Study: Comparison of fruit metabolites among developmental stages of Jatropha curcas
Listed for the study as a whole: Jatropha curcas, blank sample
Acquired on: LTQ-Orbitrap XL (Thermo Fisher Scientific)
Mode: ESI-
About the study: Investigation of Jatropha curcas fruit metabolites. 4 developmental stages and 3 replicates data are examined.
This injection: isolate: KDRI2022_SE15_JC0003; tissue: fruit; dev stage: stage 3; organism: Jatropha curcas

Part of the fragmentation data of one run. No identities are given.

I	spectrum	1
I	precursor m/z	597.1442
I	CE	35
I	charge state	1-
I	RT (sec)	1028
    508.094 100%
    478.053 100%
    388.044 76%
    418.043 63%
    387.136 38%
    460.054 26%
    580.002 24%
    477.150 23%
    507.121 20%
    448.149 20%
    490.072 19%
    417.044 19%
    436.143 8%
    520.179 8%
    447.191 7%
    538.091 6%
    420.121 5%
    489.255 5%
    488.127 4%
    435.024 4%
    459.006 4%
    562.107 4%

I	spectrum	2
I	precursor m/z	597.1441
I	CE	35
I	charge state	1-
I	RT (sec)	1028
    477.002 100%
    387.032 91%
    507.008 86%
    417.061 55%
    459.059 20%
    447.096 20%
    489.035 17%
    579.042 16%
    435.142 12%
    419.165 7%
    519.030 7%
    487.115 5%
    277.080 5%
    367.105 5%

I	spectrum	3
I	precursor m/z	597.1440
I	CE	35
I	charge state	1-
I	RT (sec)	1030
    476.995 100%
    387.076 97%
    506.943 86%
    417.169 57%
    459.027 19%
    447.140 17%
    489.086 15%
    579.011 14%
    435.164 9%
    419.070 9%
    519.121 7%
    487.058 6%
    277.076 6%
    367.092 5%
    536.988 4%
    429.073 4%
    239.124 4%

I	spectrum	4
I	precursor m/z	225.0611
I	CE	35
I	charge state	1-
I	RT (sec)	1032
    179.006 100%

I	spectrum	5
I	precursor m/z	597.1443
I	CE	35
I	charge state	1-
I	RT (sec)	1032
    477.026 100%
    387.075 93%
    507.071 81%
    417.041 56%
    459.061 18%
    447.145 17%
    489.104 16%
    579.157 15%
    419.159 7%
    435.210 7%
    519.125 7%
    487.190 6%
    367.131 4%
    537.129 4%

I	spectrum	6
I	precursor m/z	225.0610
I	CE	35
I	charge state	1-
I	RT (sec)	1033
    178.971 100%

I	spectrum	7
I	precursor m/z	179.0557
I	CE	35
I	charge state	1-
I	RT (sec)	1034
    160.950 100%
    89.047 98%
    143.096 93%
    118.982 50%
    130.925 25%
    113.115 23%
    149.000 17%
    87.016 14%
    101.099 12%
    125.054 8%
    135.017 6%

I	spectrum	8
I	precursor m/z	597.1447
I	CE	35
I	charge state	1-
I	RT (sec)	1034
    477.011 100%
    387.095 91%
    506.988 84%
    417.078 53%
    459.022 20%
    447.049 20%
    489.103 18%
    578.991 16%
    435.176 11%
    519.135 7%
    419.158 7%
    487.100 6%
    367.151 6%
    536.971 6%
    277.165 6%

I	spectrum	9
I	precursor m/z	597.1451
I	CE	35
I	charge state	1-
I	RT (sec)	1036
    387.067 100%
    477.136 91%
    506.961 89%
    417.069 56%
    435.070 43%
    459.086 18%
    489.025 18%
    447.114 17%
    579.046 15%
    476.518 14%
    519.048 8%
    419.170 7%
    277.132 6%
    367.195 5%
    487.157 5%
    289.122 5%
    329.220 4%
    307.114 4%

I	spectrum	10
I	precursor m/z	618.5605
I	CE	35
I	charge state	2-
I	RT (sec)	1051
    609.589 100%
    578.681 37%
    604.514 36%
    964.785 25%
    587.638 15%
    596.723 9%
    946.806 8%
    272.146 7%
    1067.809 6%
    1069.854 6%
    600.409 6%
    332.943 5%
    965.966 4%
    605.196 4%

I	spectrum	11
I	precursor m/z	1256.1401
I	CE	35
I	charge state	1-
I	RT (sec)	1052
    1237.837 100%
    1237.209 8%
    964.871 5%

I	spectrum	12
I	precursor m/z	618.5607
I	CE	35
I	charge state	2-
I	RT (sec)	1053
    609.599 100%
    604.607 33%
    578.619 31%
    964.808 23%
    587.731 12%
    596.607 7%
    946.739 6%
    1069.769 6%
    272.226 6%
    600.768 6%
    965.851 5%
    1067.833 5%
    333.077 5%

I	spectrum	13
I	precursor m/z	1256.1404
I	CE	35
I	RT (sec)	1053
    1237.827 100%

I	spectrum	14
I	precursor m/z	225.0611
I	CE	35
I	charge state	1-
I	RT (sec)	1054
    179.076 100%

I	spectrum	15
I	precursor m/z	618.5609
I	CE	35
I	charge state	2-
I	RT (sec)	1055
    609.563 100%
    604.645 41%
    578.645 37%
    964.808 26%
    587.668 12%
    596.629 10%
    946.780 7%
    600.564 6%
    272.096 6%
    1069.897 6%
    1067.815 6%
    554.135 5%
    965.926 5%

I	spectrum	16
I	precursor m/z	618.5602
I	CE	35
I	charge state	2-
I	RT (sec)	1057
    609.585 100%
    604.680 33%
    578.543 28%
    964.797 23%
    587.622 12%
    596.741 9%
    272.066 7%
    1067.780 6%
    946.805 6%
    600.504 5%
    1069.876 5%
    965.836 5%
    579.196 5%

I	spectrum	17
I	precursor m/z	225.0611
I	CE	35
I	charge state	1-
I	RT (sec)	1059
    178.943 100%

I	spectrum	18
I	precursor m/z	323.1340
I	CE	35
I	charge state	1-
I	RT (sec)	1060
    119.041 100%
    113.007 82%
    142.993 56%
    101.024 52%
    161.087 49%
    178.930 38%
    130.989 26%
    148.942 14%
    244.233 9%
    125.104 8%
    288.023 6%
    289.201 6%
    245.210 6%

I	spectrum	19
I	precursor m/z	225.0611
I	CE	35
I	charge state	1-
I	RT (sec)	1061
    178.974 100%

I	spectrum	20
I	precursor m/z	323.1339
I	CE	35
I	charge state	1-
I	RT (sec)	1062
    119.121 100%
    113.017 86%
    143.124 74%
    161.035 69%
    101.084 66%
    179.038 35%
    130.972 35%
    148.942 15%
    244.107 13%
    124.973 13%
    245.180 8%
    289.205 7%
    288.201 6%

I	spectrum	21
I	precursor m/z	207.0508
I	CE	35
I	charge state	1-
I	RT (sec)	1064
    160.981 100%
    173.132 21%
    74.021 8%

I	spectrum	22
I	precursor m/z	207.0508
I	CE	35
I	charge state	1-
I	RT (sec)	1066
    161.008 100%
    173.062 27%
    73.961 10%

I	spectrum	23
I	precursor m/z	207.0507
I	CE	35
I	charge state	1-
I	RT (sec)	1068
    161.063 100%
    173.063 32%
    74.004 11%
    163.089 4%

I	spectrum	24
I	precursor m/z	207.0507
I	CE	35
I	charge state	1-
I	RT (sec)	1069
    161.082 100%
    173.117 27%
    74.101 10%
    163.047 5%

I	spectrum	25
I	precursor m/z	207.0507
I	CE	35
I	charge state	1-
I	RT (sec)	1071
    161.113 100%
    173.045 27%
    74.087 11%
    163.033 6%
    189.157 5%

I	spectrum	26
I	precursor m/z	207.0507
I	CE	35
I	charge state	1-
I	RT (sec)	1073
    160.974 100%
    173.082 27%
    74.013 10%
    163.011 4%
    189.078 4%

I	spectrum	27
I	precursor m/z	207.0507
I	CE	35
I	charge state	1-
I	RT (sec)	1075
    161.022 100%
    173.175 26%
    74.013 9%

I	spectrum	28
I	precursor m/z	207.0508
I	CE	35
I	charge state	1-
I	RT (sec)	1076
    161.123 100%
    173.037 28%
    74.102 9%
    162.982 5%

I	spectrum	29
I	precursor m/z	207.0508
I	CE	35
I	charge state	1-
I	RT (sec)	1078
    160.977 100%
    173.130 24%
    74.095 9%

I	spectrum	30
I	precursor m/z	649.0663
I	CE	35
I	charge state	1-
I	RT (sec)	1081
    630.867 100%
    599.377 72%
    605.139 10%
    613.043 9%
    289.071 8%
    564.020 6%
    449.193 4%
    574.892 4%
